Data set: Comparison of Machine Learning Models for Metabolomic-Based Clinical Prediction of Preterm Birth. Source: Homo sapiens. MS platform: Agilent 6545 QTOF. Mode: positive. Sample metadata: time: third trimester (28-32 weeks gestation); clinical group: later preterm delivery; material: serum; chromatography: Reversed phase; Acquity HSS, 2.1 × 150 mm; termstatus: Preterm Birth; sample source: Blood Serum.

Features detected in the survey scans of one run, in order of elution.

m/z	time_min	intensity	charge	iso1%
628.407	11.50	6.5e2	-	-
561.396	11.50	4.8e2	-	-
311.145	11.50	4.3e2	-	-
223.988	11.50	3.4e2	-	-
117.959	11.50	3.2e2	-	-
628.909	11.52	5.0e2	-	-
517.369	11.52	3.8e2	-	-
92.006	11.52	3.5e2	-	-
530.869	11.53	5.4e2	-	-
625.929	11.53	3.3e2	-	-
473.343	11.54	3.9e2	-	-
531.370	11.56	3.2e2	-	-
369.427	11.56	1.2e3	-	-
438.287	11.56	5.8e2	2	43
429.317	11.57	4.4e2	-	-
92.503	11.58	4.0e2	-	-
603.916	11.59	3.7e2	-	-
341.265	11.60	3.5e2	-	-
101.071	11.61	4.1e2	-	-
508.856	11.61	4.8e2	-	-
512.502	11.62	1.8e3	1	30
124.964	11.62	3.3e2	-	-
606.394	11.62	6.8e2	-	-
511.835	11.63	4.7e2	-	-
425.214	11.65	6.5e2	-	-
606.895	11.65	4.0e2	-	-
511.334	11.66	8.9e2	-	-
130.159	11.69	3.6e2	-	-
416.273	11.69	3.6e2	-	-
139.987	11.71	3.3e2	-	-
117.959	11.71	3.3e2	-	-
493.276	11.72	3.6e2	-	-
311.219	11.72	3.3e2	-	-
581.903	11.73	4.4e2	-	-
584.882	11.75	3.5e2	-	-
203.931	11.76	3.4e2	-	-
429.318	11.76	3.1e2	-	-
489.321	11.76	7.0e2	2	57
414.326	11.76	3.8e2	-	-
145.985	11.76	3.5e2	-	-
341.265	11.77	1.1e3	-	-
385.292	11.77	3.9e2	-	-
111.020	11.77	4.7e2	-	-
584.380	11.78	6.3e2	-	-
201.976	11.78	4.0e2	-	-
199.169	11.78	4.0e2	-	-
332.279	11.78	3.7e2	-	-
486.843	11.78	3.6e2	-	-
111.117	11.79	3.5e2	-	-
496.830	11.81	3.6e2	-	-
496.329	11.83	5.2e2	-	-
101.071	11.84	4.3e2	-	-
254.247	11.85	3.3e2	-	-
559.890	11.90	3.5e2	-	-
562.870	11.90	3.5e2	-	-
105.953	11.90	9.7e2	-	-
562.367	11.92	4.5e2	-	-
335.150	11.92	5.2e2	-	-
566.621	11.92	4.8e2	-	-
145.985	11.94	4.3e2	-	-
140.068	11.94	3.2e2	-	-
466.534	11.95	9.3e2	-	-
489.353	11.97	4.5e2	-	-
467.537	11.97	3.2e2	-	-
467.307	11.98	3.4e2	-	-
312.257	11.98	3.2e2	-	-
355.281	11.99	1.1e3	-	-
311.255	12.00	1.8e3	-	-
564.606	12.01	8.9e2	1	41
378.356	12.01	3.8e2	-	-
311.145	12.01	3.2e2	-	-
619.437	12.02	3.2e2	-	-
460.362	12.03	1.1e3	-	-
489.353	12.03	5.5e2	-	-
180.138	12.03	4.5e2	-	-
509.380	12.03	3.1e2	-	-
459.268	12.04	7.6e2	-	-
140.068	12.04	5.7e2	-	-
90.976	12.04	4.8e2	-	-
326.162	12.04	3.8e2	-	-
250.178	12.04	3.2e2	-	-
485.111	12.06	4.0e2	-	-
533.380	12.06	3.4e2	-	-
507.291	12.06	3.3e2	-	-
266.173	12.06	3.1e2	-	-
575.410	12.08	3.9e2	-	-
531.383	12.09	3.6e2	-	-
134.118	12.10	1.1e3	-	-
443.332	12.11	5.1e2	-	-
124.087	12.12	1.1e3	-	-
487.358	12.12	4.5e2	-	-
540.355	12.13	3.9e2	-	-
282.277	12.13	3.2e2	-	-
101.071	12.14	3.5e2	-	-
164.902	12.15	3.6e2	-	-
399.307	12.16	3.8e2	-	-
373.210	12.20	6.5e2	-	-
385.167	12.20	1.2e3	1	27
329.246	12.20	6.5e2	-	-
356.352	12.21	4.0e2	-	-
441.203	12.21	6.8e2	-	-
333.276	12.21	5.2e2	-	-
111.020	12.22	6.1e2	-	-
70.991	12.23	5.4e2	-	-
247.166	12.23	4.1e2	-	-
450.320	12.24	3.7e2	-	-
314.268	12.24	1.2e3	-	-
311.147	12.25	5.1e2	-	-
352.177	12.25	8.1e2	-	-
130.159	12.26	4.8e2	-	-
525.349	12.27	4.1e2	-	-
162.905	12.29	6.4e2	-	-
133.930	12.29	3.5e2	-	-
164.902	12.30	3.2e2	-	-
520.580	12.31	5.9e2	-	-
117.959	12.32	4.0e2	-	-
116.972	12.32	3.7e2	-	-
114.956	12.34	5.6e2	-	-
305.246	12.35	9.0e2	-	-
365.159	12.36	3.6e2	-	-
349.210	12.36	4.8e2	-	-
460.268	12.37	6.9e2	-	-
429.153	12.37	5.1e2	-	-
355.281	12.37	4.2e2	-	-
174.161	12.37	3.1e2	-	-
100.112	12.37	9.8e2	-	-
508.580	12.38	5.1e2	-	-
381.202	12.39	4.4e2	-	-
145.955	12.40	1.1e3	-	-
140.995	12.40	1.1e3	-	-
75.945	12.40	4.4e2	-	-
85.941	12.40	4.1e2	-	-
140.068	12.40	3.1e2	-	-
123.092	12.41	1.5e3	-	-
254.247	12.41	3.9e2	-	-
142.991	12.41	4.3e2	-	-
576.331	12.42	4.4e2	-	-
430.912	12.42	3.3e2	-	-
126.967	12.42	5.5e2	-	-
282.278	12.42	5.0e2	-	-
139.987	12.43	1.1e3	-	-
243.884	12.43	7.2e2	-	-
100.956	12.44	9.5e2	-	-
284.910	12.44	6.0e2	-	-
99.969	12.45	1.2e3	-	-
101.965	12.45	5.0e2	-	-
141.983	12.45	3.8e2	-	-
185.989	12.45	3.7e2	-	-
84.945	12.45	3.2e2	-	-
70.991	12.46	3.6e2	-	-
682.362	12.46	1.2e3	-	-
659.287	12.47	7.6e2	1	36
157.084	12.47	3.6e2	-	-
568.565	12.48	6.5e2	1	44
437.192	12.48	6.1e2	-	-
407.150	12.48	4.0e2	-	-
559.395	12.48	3.3e2	-	-
376.317	12.48	4.8e2	-	-
427.244	12.48	3.6e2	-	-
535.396	12.49	1.3e3	1	30
405.154	12.49	1.1e3	-	-
140.068	12.49	9.1e2	-	-
463.338	12.49	5.4e2	-	-
557.377	12.49	4.7e2	-	-
90.976	12.49	4.5e2	-	-
266.173	12.49	4.1e2	-	-
489.353	12.50	5.9e2	-	-
341.159	12.50	5.8e2	-	-
281.247	12.50	3.9e2	-	-
561.411	12.50	3.9e2	-	-
487.338	12.50	3.2e2	-	-
509.380	12.51	6.0e2	-	-
381.203	12.52	5.2e2	-	-
453.347	12.53	3.4e2	-	-
524.602	12.54	5.9e2	-	-
116.972	12.54	3.6e2	-	-
638.606	12.56	3.7e2	-	-
101.964	12.56	4.7e2	-	-
75.945	12.56	4.2e2	-	-
85.941	12.56	3.5e2	-	-
145.985	12.56	3.2e2	-	-
548.611	12.61	4.5e2	-	-
141.983	12.61	3.2e2	-	-
245.880	12.61	3.1e2	-	-
350.212	12.63	1.0e3	-	-
561.412	12.66	3.5e2	-	-
536.611	12.67	5.1e2	-	-
142.991	12.67	4.1e2	-	-
145.985	12.70	4.1e2	-	-
363.182	12.73	8.2e2	-	-
90.976	12.73	3.3e2	-	-
708.509	12.73	3.1e2	-	-
561.411	12.74	3.9e2	-	-
554.370	12.75	3.4e2	-	-
90.976	12.82	3.7e2	-	-
514.445	12.88	5.1e2	-	-
469.387	12.89	1.2e3	-	-
513.351	12.89	7.3e2	-	-
535.334	12.89	3.4e2	-	-
521.419	12.90	5.6e2	-	-
145.985	12.91	3.2e2	-	-
431.383	12.93	1.2e3	-	-
584.487	12.95	4.8e2	-	-
424.281	12.95	4.0e2	-	-
362.925	12.95	3.4e2	-	-
397.215	12.96	9.2e2	-	-
266.172	12.96	5.7e2	-	-
489.354	12.96	5.3e2	-	-
537.411	12.96	4.9e2	-	-
476.295	12.96	3.1e2	-	-
583.393	12.97	1.1e3	1	29
90.976	12.97	1.0e3	-	-
437.192	12.97	6.8e2	-	-
607.391	12.98	1.9e3	1	32
250.177	12.98	5.6e2	-	-
675.378	12.98	4.3e2	-	-
515.369	12.98	3.6e2	-	-
158.964	12.98	1.3e3	-	-
586.502	12.98	1.2e3	1	42
140.068	12.98	7.3e2	-	-
294.938	12.98	6.2e2	-	-
441.296	12.98	3.6e2	-	-
352.896	12.98	3.5e2	-	-
216.923	12.99	6.9e2	-	-
396.222	12.99	5.5e2	-	-
243.941	13.00	8.0e2	-	-
311.146	13.01	3.1e2	-	-
431.383	13.04	3.4e2	-	-
460.268	13.04	5.7e2	-	-
100.956	13.06	4.9e2	-	-
429.403	13.06	3.9e2	-	-
115.964	13.06	3.1e2	-	-
114.957	13.08	3.9e2	-	-
243.884	13.08	3.5e2	-	-
284.910	13.08	3.5e2	-	-
514.445	13.10	4.5e2	-	-
406.328	13.11	1.3e3	-	-
513.351	13.11	3.4e2	-	-
339.181	13.12	8.0e2	-	-
492.372	13.12	3.6e2	-	-
535.395	13.12	3.3e2	-	-
585.409	13.12	8.2e2	-	-
140.068	13.12	5.1e2	-	-
266.172	13.12	3.9e2	-	-
607.390	13.12	3.2e2	-	-
586.503	13.14	7.6e2	1	36
407.168	13.14	4.1e2	-	-
708.510	13.16	4.5e2	-	-
254.247	13.16	4.1e2	-	-
504.322	13.22	3.1e2	-	-
203.931	13.23	4.7e2	-	-
247.166	13.24	3.5e2	-	-
105.953	13.26	8.5e2	-	-
111.020	13.27	3.9e2	-	-
437.192	13.29	3.3e2	-	-
84.946	13.32	3.2e2	-	-
362.926	13.33	3.4e2	-	-
708.510	13.34	3.3e2	-	-
90.976	13.35	3.4e2	-	-
130.159	13.36	4.2e2	-	-
247.167	13.36	3.8e2	-	-
185.989	13.37	3.7e2	-	-
111.020	13.39	3.3e2	-	-
563.426	13.40	3.3e2	-	-
101.071	13.42	3.2e2	-	-
430.912	13.45	5.1e2	-	-
145.985	13.46	3.6e2	-	-
708.510	13.48	3.3e2	-	-
274.273	13.48	3.5e2	-	-
111.020	13.51	3.7e2	-	-
90.976	13.52	3.8e2	-	-
124.087	13.54	1.1e3	-	-
205.927	13.62	3.6e2	-	-
111.020	13.65	3.8e2	-	-
145.985	13.69	3.7e2	-	-
254.247	13.72	3.4e2	-	-
494.565	13.73	6.6e2	-	-
337.104	13.73	3.7e2	-	-
437.192	13.74	3.1e2	-	-
617.474	13.78	3.2e2	-	-
201.976	13.78	3.1e2	-	-
111.020	13.82	3.6e2	-	-
107.966	13.83	5.6e2	-	-
298.346	13.88	3.1e2	-	-
187.983	13.89	3.8e2	-	-
101.071	13.90	3.7e2	-	-
164.902	13.91	3.1e2	-	-
77.940	13.91	3.1e2	-	-
145.985	13.91	3.6e2	-	-
617.474	13.94	3.7e2	-	-
414.326	13.94	5.5e2	-	-
130.159	13.99	4.5e2	-	-
522.596	14.00	1.4e3	1	42
365.135	14.00	9.5e2	-	-
201.976	14.01	4.0e2	-	-
69.994	14.02	4.1e2	-	-
708.510	14.07	4.4e2	-	-
617.473	14.08	6.4e2	-	-
542.477	14.08	4.8e2	-	-
341.197	14.08	4.3e2	-	-
519.401	14.09	8.1e2	1	34
382.224	14.09	4.9e2	-	-
274.273	14.09	4.4e2	-	-
90.976	14.11	3.8e2	-	-
352.896	14.11	3.3e2	-	-
388.211	14.12	4.2e2	-	-
77.940	14.14	3.7e2	-	-
147.952	14.14	3.5e2	-	-
133.930	14.15	3.1e2	-	-
247.167	14.16	3.9e2	-	-
254.247	14.16	4.3e2	-	-
224.164	14.21	6.2e2	-	-
337.104	14.23	3.4e2	-	-
180.138	14.30	4.6e2	-	-
269.208	14.30	3.2e2	-	-
338.341	14.32	3.3e2	-	-
145.985	14.33	3.3e2	-	-
77.940	14.37	3.3e2	-	-
254.247	14.38	3.3e2	-	-
122.097	14.38	4.9e2	-	-
413.265	14.41	1.8e3	1	24
436.342	14.41	7.0e2	-	-
269.208	14.41	3.1e2	-	-
77.940	14.44	3.9e2	-	-
87.936	14.46	3.6e2	-	-
393.296	14.47	1.1e3	-	-
430.913	14.50	4.5e2	-	-
90.976	14.51	3.2e2	-	-
585.269	14.57	1.2e3	1	39
145.984	14.61	3.6e2	-	-
254.247	14.62	3.8e2	-	-
708.510	14.63	3.1e2	-	-
274.273	14.64	3.6e2	-	-
296.294	14.68	3.3e2	-	-
112.018	14.69	3.7e2	-	-
619.489	14.69	8.2e2	-	-
102.954	14.71	5.7e2	-	-
118.967	14.71	4.0e2	-	-
118.086	14.72	3.8e2	-	-
92.503	14.74	1.1e3	-	-
128.963	14.74	8.6e2	-	-
174.956	14.74	8.4e2	-	-
246.880	14.74	5.6e2	-	-
247.877	14.74	4.0e2	-	-
135.926	14.74	8.9e2	-	-
147.952	14.74	5.8e2	-	-
74.938	14.74	4.9e2	-	-
86.941	14.74	4.7e2	-	-
117.959	14.75	1.5e3	-	-
142.991	14.75	1.5e3	-	-
141.983	14.75	1.3e3	-	-
144.962	14.75	4.0e2	-	-
190.978	14.75	3.2e2	-	-
146.956	14.75	3.1e2	-	-
101.964	14.75	1.7e3	-	-
91.008	14.75	1.4e3	-	-
133.930	14.75	1.2e3	-	-
77.940	14.75	7.1e2	-	-
176.953	14.75	5.7e2	-	-
75.945	14.76	1.8e3	-	-
286.906	14.76	1.5e3	1	23
116.972	14.76	1.2e3	-	-
78.999	14.76	7.4e2	-	-
138.980	14.76	6.7e2	-	-
57.934	14.76	5.7e2	-	-
162.945	14.76	5.5e2	-	-
125.972	14.76	5.1e2	-	-
71.990	14.76	4.0e2	-	-
70.495	14.76	3.3e2	-	-
160.949	14.76	1.5e3	-	-
85.941	14.76	1.4e3	-	-
116.952	14.76	1.1e3	-	-
124.964	14.76	1.1e3	-	-
92.005	14.76	9.3e2	-	-
113.947	14.76	4.1e2	-	-
296.294	14.76	3.6e2	-	-
188.979	14.77	1.0e3	-	-
84.945	14.77	9.9e2	-	-
111.020	14.77	9.1e2	-	-
285.911	14.77	5.7e2	-	-
87.936	14.78	5.5e2	-	-
112.018	14.79	4.4e2	-	-
252.973	14.80	5.6e2	-	-
281.247	14.82	9.4e2	-	-
654.429	14.82	3.6e2	-	-
620.492	14.83	3.1e2	-	-
317.268	14.83	4.9e2	-	-
299.258	14.83	4.3e2	-	-
423.250	14.86	5.5e2	-	-
655.423	14.93	3.8e2	-	-
614.534	14.93	3.4e2	-	-
653.427	14.93	1.1e3	-	-
619.489	14.93	8.4e2	1	47
395.219	14.94	4.0e2	-	-
654.430	14.95	3.6e2	-	-
294.938	14.99	3.8e2	-	-
294.938	15.09	3.7e2	-	-
143.033	15.51	3.2e2	-	-
294.938	15.58	3.1e2	-	-
959.961	15.80	4.3e2	-	-
